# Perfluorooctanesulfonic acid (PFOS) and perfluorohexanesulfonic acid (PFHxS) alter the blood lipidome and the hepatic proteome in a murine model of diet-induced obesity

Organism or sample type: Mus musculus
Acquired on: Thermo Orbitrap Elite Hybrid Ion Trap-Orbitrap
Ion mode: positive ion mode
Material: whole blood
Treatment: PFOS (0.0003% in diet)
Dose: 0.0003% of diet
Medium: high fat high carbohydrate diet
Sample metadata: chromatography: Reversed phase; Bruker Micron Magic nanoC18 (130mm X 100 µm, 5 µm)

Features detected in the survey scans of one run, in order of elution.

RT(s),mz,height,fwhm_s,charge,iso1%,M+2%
165,425.287,8.5e3,33,1,25,-
165,372.973,4.2e3,19,-,-,-
165,439.073,3.1e3,15,-,-,-
165,453.052,3.0e3,15,-,-,-
165,451.037,3.0e3,20,-,-,-
165,469.328,2.5e3,24,-,-,-
169,362.930,7.5e3,19,-,-,-
169,352.872,2.6e3,11,-,-,-
173,470.098,3.4e3,39,-,-,-
173,358.990,3.3e3,27,-,-,-
173,350.864,2.6e3,29,-,-,-
173,368.888,2.1e3,24,-,-,-
173,362.025,2.1e3,33,-,-,-
173,412.876,1.8e3,29,-,-,-
173,544.117,1.5e3,29,-,-,-
173,506.832,1.4e3,23,-,-,-
173,438.974,1.4e3,19,-,-,-
173,426.892,1.2e3,19,-,-,-
176,380.969,4.1e3,23,-,-,-
176,358.071,3.5e3,39,-,-,-
176,377.000,2.3e3,23,-,-,-
176,483.133,1.2e3,23,-,-,-
176,472.842,1.1e3,23,-,-,-
180,760.200,8.1e3,25,1,67,-
180,1077.261,7.1e3,25,-,-,-
180,547.117,5.9e3,23,2,96,-
180,430.914,3.9e3,14,-,-,-
180,1080.261,3.9e3,25,-,-,-
180,840.175,3.8e3,33,1,85,38
180,548.616,3.2e3,22,-,-,-
180,1003.243,2.7e3,33,-,-,-
180,1225.299,2.5e3,22,1,102,-
180,658.145,2.5e3,22,2,101,-
180,1151.280,2.4e3,22,1,113,-
180,437.588,2.2e3,21,-,-,-
180,1228.300,2.0e3,22,-,-,-
180,931.222,2.0e3,22,-,-,-
180,560.871,1.9e3,14,-,-,-
180,1369.382,1.9e3,24,1,106,69
180,424.897,1.9e3,20,-,-,-
180,510.608,1.8e3,21,2,77,-
180,801.180,1.7e3,26,-,-,-
180,782.187,1.7e3,22,-,-,-
180,774.253,1.6e3,22,1,64,-
180,1005.242,1.6e3,22,1,72,-
180,428.574,1.5e3,21,-,-,-
180,691.137,1.4e3,21,-,-,-
180,783.184,1.4e3,21,-,-,-
180,858.183,1.0e3,21,-,-,-
185,834.219,2.1e4,25,1,70,52
185,1146.325,1.0e4,25,1,100,87
185,1220.344,9.9e3,22,1,102,107
185,998.288,9.8e3,25,1,86,71
185,924.269,9.7e3,25,1,85,75
185,776.232,8.1e3,25,-,-,-
185,1295.363,8.0e3,25,1,89,63
185,1294.363,6.2e3,30,-,-,-
185,431.091,4.8e3,30,-,-,-
185,908.238,4.0e3,22,1,68,58
185,982.256,3.9e3,22,1,88,75
185,864.266,3.8e3,22,1,72,42
185,778.229,3.5e3,26,1,45,-
185,1150.324,3.2e3,24,1,47,-
185,1056.273,2.7e3,22,1,88,-
185,621.136,2.6e3,22,2,107,-
185,759.221,2.5e3,29,1,66,-
185,763.199,1.9e3,22,-,-,-
185,703.213,1.9e3,22,1,66,-
185,584.127,1.9e3,22,-,-,-
185,686.183,1.9e3,24,1,70,56
185,414.839,1.8e3,29,-,-,-
185,585.126,1.8e3,22,2,95,-
185,490.853,1.6e3,23,-,-,-
185,1087.322,1.4e3,22,1,97,-
185,1132.291,1.3e3,21,-,-,-
185,492.817,1.2e3,26,-,-,-
185,1059.273,1.1e3,22,-,-,-
188,539.161,4.5e3,39,-,-,-
188,615.139,4.5e3,43,-,-,-
188,543.116,4.2e3,43,-,-,-
188,613.181,4.0e3,35,1,32,-
188,527.068,3.5e3,33,1,32,-
188,601.087,2.4e3,30,1,34,-
188,1299.319,1.3e3,22,-,-,-
188,597.133,1.1e3,26,-,-,-
188,522.114,1.1e3,22,-,-,-
189,430.888,1.4e4,15,-,-,-
189,432.885,1.1e4,15,-,-,-
189,684.202,7.6e3,35,1,51,34
189,452.870,7.3e3,12,-,-,-
189,454.867,6.5e3,12,-,-,-
189,428.891,5.7e3,15,-,-,-
189,434.882,4.2e3,15,-,-,-
189,450.873,3.9e3,12,-,-,-
189,521.119,2.0e3,32,-,-,-
189,565.071,1.6e3,33,-,-,-
189,550.217,1.5e3,30,-,-,-
189,617.136,1.5e3,29,-,-,-
189,510.108,1.5e3,22,-,-,-
189,595.137,1.4e3,28,-,-,-
